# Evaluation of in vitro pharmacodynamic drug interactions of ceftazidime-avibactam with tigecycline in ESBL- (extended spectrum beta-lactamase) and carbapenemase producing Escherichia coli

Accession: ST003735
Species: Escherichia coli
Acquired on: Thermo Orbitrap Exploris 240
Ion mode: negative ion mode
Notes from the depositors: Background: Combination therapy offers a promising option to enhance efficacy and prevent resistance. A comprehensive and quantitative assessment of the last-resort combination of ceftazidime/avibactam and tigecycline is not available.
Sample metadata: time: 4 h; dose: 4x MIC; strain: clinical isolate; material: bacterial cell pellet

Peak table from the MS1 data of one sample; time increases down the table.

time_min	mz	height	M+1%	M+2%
13.43	83.025	4.8e5	-	-
13.43	106.041	3.1e5	-	-
13.43	65.015	2.6e5	-	-
13.44	96.960	9.1e5	-	-
13.44	629.208	1.9e5	19	-
13.45	259.023	2.6e5	8	-
13.45	486.221	2.1e5	24	-
13.45	356.172	9.2e4	-	-
13.45	651.190	7.8e4	-	-
13.47	241.058	1.8e6	8	1
13.47	96.960	1.5e6	-	-
13.47	483.221	2.6e5	24	-
13.47	149.009	1.8e5	-	-
13.47	223.047	1.4e5	-	-
13.47	808.623	9.4e4	39	-
13.47	364.083	8.2e4	-	-
13.48	191.020	2.8e5	5	-
13.48	823.295	7.9e4	-	-
13.49	194.906	2.1e6	-	-
13.49	96.960	1.7e6	-	-
13.49	134.895	9.6e5	-	-
13.49	133.014	6.7e5	-	-
13.49	136.892	3.2e5	-	-
13.49	195.906	2.6e5	12	-
13.49	216.910	1.1e5	-	-
13.49	192.912	1.0e5	-	-
13.49	135.895	1.0e5	-	-
13.49	205.036	9.1e4	-	-
13.51	61.018	1.9e6	-	-
13.52	61.989	1.2e5	-	-
13.53	809.291	7.2e4	-	-
13.54	808.957	1.0e5	-	-
13.54	822.626	9.6e4	121	-
13.57	386.017	8.9e4	-	-
13.60	235.954	1.8e5	-	-
13.61	252.979	9.1e4	-	-
13.63	258.039	2.1e5	8	-
13.63	232.925	1.3e5	-	-
13.63	314.931	6.8e4	-	-
13.64	61.018	1.9e6	-	-
